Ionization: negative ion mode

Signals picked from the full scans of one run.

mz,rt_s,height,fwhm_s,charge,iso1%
1281.971,1034,2.8e1,3,-,-
847.632,1034,2.6e1,2,-,-
114.938,1034,2.2e1,15,-,-
1167.827,1034,1.8e1,7,-,-
903.707,1035,6.3e1,3,-,-
1253.891,1035,4.6e1,6,-,-
993.795,1035,4.3e1,2,1,68
1165.882,1035,3.7e1,5,-,-
1295.943,1035,3.3e1,7,-,-
775.580,1035,3.1e1,4,-,-
1076.796,1035,2.2e1,6,-,-
1284.963,1035,1.8e1,3,-,-
986.805,1035,6.3e1,7,-,-
806.623,1035,5.7e1,5,1,61
1211.895,1035,5.1e1,12,-,-
1118.865,1035,4.8e1,7,-,-
627.459,1035,4.7e1,5,-,-
994.780,1035,3.4e1,11,-,-
1085.814,1035,2.8e1,5,-,-
495.340,1035,2.5e1,5,-,-
977.757,1035,2.2e1,5,-,-
423.342,1035,1.9e1,4,-,-
831.604,1036,6.2e1,7,-,-
911.724,1036,2.8e1,6,-,-
628.477,1036,2.7e1,4,-,-
1025.784,1036,2.6e1,5,-,-
907.701,1036,1.7e1,5,-,-
910.733,1036,3.8e1,7,-,-
1220.824,1036,2.6e1,9,-,-
925.224,1036,2.3e1,4,-,-
113.930,1037,6.1e1,73,-,-
136.896,1037,4.2e1,8,-,-
1065.797,1037,4.2e1,3,-,-
1127.850,1037,2.8e1,3,-,-
1081.786,1037,2.5e1,4,-,-
937.706,1037,2.3e1,2,-,-
1086.791,1037,2.1e1,6,-,-
1117.847,1037,5.8e1,3,-,-
1141.854,1037,5.8e1,13,-,-
1116.867,1037,4.2e1,7,-,-
1226.918,1037,3.9e1,4,-,-
713.515,1037,3.7e1,7,-,-
832.604,1037,3.4e1,6,-,-
1146.859,1037,3.2e1,5,-,-
577.451,1037,2.4e1,6,-,-
467.352,1038,6.5e1,14,-,-
923.723,1038,4.4e1,4,-,-
1025.810,1038,2.8e1,7,-,-
771.463,1038,2.4e1,5,-,-
1162.866,1038,5.6e1,6,-,-
1078.828,1038,4.7e1,5,-,-
1153.866,1038,3.4e1,12,-,-
1061.790,1038,3.2e1,5,-,-
1026.789,1038,2.8e1,5,-,-
1058.791,1038,2.8e1,12,1,89
1128.811,1038,2.8e1,3,-,-
1131.870,1039,5.4e1,4,-,-
691.523,1039,5.0e1,6,-,-
775.577,1039,5.0e1,4,1,53
997.806,1039,5.0e1,8,-,-
918.697,1039,3.5e1,3,-,-
1175.853,1039,3.4e1,4,-,-
705.497,1039,2.9e1,4,-,-
1160.860,1039,2.4e1,5,-,-
1142.854,1039,5.1e1,4,-,-
1157.861,1039,4.9e1,12,-,-
968.826,1039,3.9e1,4,-,-
1351.990,1039,3.1e1,7,-,-
136.899,1039,3.1e1,4,-,-
704.491,1039,2.8e1,6,-,-
1006.778,1039,2.6e1,5,-,-
1140.809,1039,2.2e1,5,-,-
1088.826,1039,2.0e1,10,-,-
997.792,1040,4.9e1,11,-,-
987.805,1040,3.1e1,13,-,-
1116.831,1040,2.8e1,3,-,-
1209.851,1040,2.2e1,3,-,-
1241.922,1040,4.0e1,4,-,-
998.809,1040,3.5e1,6,-,-
615.444,1040,3.2e1,5,-,-
848.637,1040,2.5e1,3,-,-
1154.848,1040,2.5e1,3,-,-
102.937,1040,1.7e1,3,-,-
1440.035,1040,1.7e1,5,-,-
993.771,1041,4.2e1,5,-,-
144.927,1041,4.2e1,28,-,-
1129.862,1041,4.1e1,5,-,-
700.518,1041,3.9e1,5,-,-
1253.896,1041,3.7e1,10,-,-
946.703,1041,2.0e1,4,-,-
737.533,1041,1.9e1,5,-,-
725.551,1041,6.3e1,13,-,-
925.682,1041,4.8e1,3,-,-
1013.780,1041,4.7e1,3,-,-
1234.837,1041,3.1e1,3,-,-
727.541,1041,3.0e1,9,-,-
1008.760,1041,2.9e1,6,-,-
1037.770,1041,2.7e1,6,-,-
1001.805,1041,2.4e1,7,-,-
118.932,1041,1.7e1,8,-,-
